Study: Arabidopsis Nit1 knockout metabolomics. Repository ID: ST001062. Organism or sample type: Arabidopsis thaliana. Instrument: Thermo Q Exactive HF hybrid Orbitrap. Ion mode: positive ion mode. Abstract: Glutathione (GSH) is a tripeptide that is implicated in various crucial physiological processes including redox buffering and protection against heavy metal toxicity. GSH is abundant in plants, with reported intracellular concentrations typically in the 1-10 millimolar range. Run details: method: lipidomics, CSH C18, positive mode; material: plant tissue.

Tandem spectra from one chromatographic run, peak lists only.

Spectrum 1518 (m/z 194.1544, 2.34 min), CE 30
98.060 1
104.071 2
135.044 4
194.154 100

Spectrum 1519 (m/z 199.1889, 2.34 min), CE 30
74.097 2
80.948 1
100.076 1
199.189 100

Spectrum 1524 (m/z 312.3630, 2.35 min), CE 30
78.087 1
78.092 1
214.828 1
312.363 100

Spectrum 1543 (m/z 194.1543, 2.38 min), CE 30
98.060 1
104.071 3
129.073 1
135.044 4
194.154 100

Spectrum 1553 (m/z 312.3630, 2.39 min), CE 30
78.088 1
78.092 1
213.623 3
312.363 100

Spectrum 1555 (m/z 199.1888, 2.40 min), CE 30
74.097 2
100.076 1
199.189 100

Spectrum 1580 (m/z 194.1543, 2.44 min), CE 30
98.060 2
104.071 2
129.073 1
135.044 4
194.154 100

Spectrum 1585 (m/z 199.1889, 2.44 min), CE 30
74.097 2
100.075 1
199.189 100

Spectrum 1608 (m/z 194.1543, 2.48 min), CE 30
98.060 1
104.071 2
135.044 4
194.154 100

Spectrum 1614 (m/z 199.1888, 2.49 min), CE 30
74.097 1
199.189 100

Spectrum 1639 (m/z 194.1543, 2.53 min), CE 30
98.060 1
104.071 2
129.073 1
135.044 5
194.154 100

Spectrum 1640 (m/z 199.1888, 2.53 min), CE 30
74.096 1
199.189 100

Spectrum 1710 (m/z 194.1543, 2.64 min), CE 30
98.060 1
104.071 2
129.073 1
135.044 4
194.154 100

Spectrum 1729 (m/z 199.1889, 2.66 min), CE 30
74.097 2
199.189 100

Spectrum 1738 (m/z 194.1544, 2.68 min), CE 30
98.060 2
104.071 2
129.073 1
135.044 4
194.154 100

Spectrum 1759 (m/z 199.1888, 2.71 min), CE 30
74.097 1
100.076 1
199.189 100

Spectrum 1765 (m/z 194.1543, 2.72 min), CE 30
98.060 1
104.070 2
129.073 1
135.044 4
194.154 100

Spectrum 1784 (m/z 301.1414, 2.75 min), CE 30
145.146 1
301.143 100

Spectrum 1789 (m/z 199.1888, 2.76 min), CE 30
74.097 2
83.086 1
100.076 1
199.189 100

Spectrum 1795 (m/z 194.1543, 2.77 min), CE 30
98.060 1
104.071 4
129.073 2
135.044 4
194.154 100

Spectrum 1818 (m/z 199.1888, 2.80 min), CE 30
74.097 2
80.948 1
100.076 1
199.189 100

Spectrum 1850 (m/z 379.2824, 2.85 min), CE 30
379.282 100

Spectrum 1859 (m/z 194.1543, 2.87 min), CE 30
98.060 2
104.071 2
129.073 1
135.044 3
194.154 100

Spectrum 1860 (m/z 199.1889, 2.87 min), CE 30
74.097 1
199.189 100

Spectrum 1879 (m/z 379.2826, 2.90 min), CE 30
212.635 4
379.282 100

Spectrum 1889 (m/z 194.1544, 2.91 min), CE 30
98.060 1
104.071 3
129.073 1
135.044 4
194.154 100

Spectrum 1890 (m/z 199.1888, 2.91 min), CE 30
74.097 2
100.076 1
199.189 100

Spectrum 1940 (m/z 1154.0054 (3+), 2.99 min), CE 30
86.097 57
120.081 18
176.038 13
215.139 12
261.127 17
289.122 22
308.161 14
344.162 11
354.148 22
372.159 100
373.162 18
390.170 44
485.244 57
486.246 16
503.253 19
604.301 23
655.313 12
673.324 11
836.386 12
1148.660 12
1230.775 23
1231.269 14
1304.298 25
1304.799 20
1385.828 12
1429.344 12
1479.868 26
1480.366 21

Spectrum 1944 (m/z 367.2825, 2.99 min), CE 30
304.216 1
367.283 100

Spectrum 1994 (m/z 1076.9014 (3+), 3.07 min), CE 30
72.081 10
86.097 60
120.081 11
159.092 17
176.038 21
201.124 14
276.156 13
291.065 66
329.161 10
358.143 19
376.154 61
404.149 100
405.152 13
432.257 18
489.279 55
503.217 52
572.239 23
590.249 13
675.358 50
676.360 12
685.323 31
774.411 48
775.415 13
873.495 31
874.497 11
960.451 11
986.579 12
1073.611 20

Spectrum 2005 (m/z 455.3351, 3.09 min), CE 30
455.335 100
455.485 1

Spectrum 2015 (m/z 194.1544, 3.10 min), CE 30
98.060 1
104.071 3
129.073 1
135.044 4
194.154 100

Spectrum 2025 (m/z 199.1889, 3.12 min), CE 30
74.097 1
100.076 1
199.189 100

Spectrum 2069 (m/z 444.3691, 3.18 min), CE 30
137.664 12
177.755 9
190.583 9
212.575 100
304.214 12
342.242 37
413.729 10

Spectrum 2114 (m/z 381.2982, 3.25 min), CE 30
95.320 1
381.298 100

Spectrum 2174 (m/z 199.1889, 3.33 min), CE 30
74.097 1
100.076 1
199.189 100

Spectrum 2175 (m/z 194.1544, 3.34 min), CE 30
98.060 1
104.071 4
129.073 1
135.044 3
194.154 100

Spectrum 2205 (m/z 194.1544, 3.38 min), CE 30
98.060 1
104.071 2
129.073 1
135.044 4
194.154 100

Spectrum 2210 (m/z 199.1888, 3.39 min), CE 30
74.097 1
100.076 1
199.189 100

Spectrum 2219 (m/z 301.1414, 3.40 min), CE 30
106.065 1
301.143 100

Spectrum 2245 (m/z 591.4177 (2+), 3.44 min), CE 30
147.847 1
147.861 1
499.355 1
591.418 100

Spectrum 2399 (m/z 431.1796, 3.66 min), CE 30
184.074 4
415.147 1
416.156 1
431.179 100

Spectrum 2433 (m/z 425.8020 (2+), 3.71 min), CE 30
81.070 3
86.097 9
95.086 3
125.000 4
175.148 3
179.143 3
184.074 100
185.078 3
331.264 9
387.290 9
425.802 8
667.530 10
668.535 3

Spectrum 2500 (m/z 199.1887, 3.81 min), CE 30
74.097 1
100.076 1
199.189 100

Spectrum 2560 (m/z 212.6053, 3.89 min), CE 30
86.250 27
141.001 100

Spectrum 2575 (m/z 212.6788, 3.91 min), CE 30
95.333 95
155.015 93
177.278 100

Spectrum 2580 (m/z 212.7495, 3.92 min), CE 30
93.470 100

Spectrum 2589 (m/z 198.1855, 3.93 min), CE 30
83.086 1
97.101 1
198.186 100

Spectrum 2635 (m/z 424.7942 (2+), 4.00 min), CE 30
81.070 3
86.097 10
93.070 3
95.086 2
125.000 4
175.149 3
179.143 3
184.074 100
185.077 2
331.263 8
387.290 10
424.794 7
665.515 10
666.519 2

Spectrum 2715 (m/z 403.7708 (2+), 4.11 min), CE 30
79.054 6
81.070 9
93.070 10
95.086 9
105.070 2
107.086 5
109.102 3
119.086 3
121.101 8
133.101 3
135.117 4
142.027 2
166.135 5
179.143 11
203.154 5
247.205 6
261.222 19
304.264 4
331.263 16
332.266 3
333.261 100
333.763 25
349.274 33
350.278 4
387.290 3
405.300 19
406.305 2
665.517 3

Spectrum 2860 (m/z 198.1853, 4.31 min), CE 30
83.086 1
198.186 100
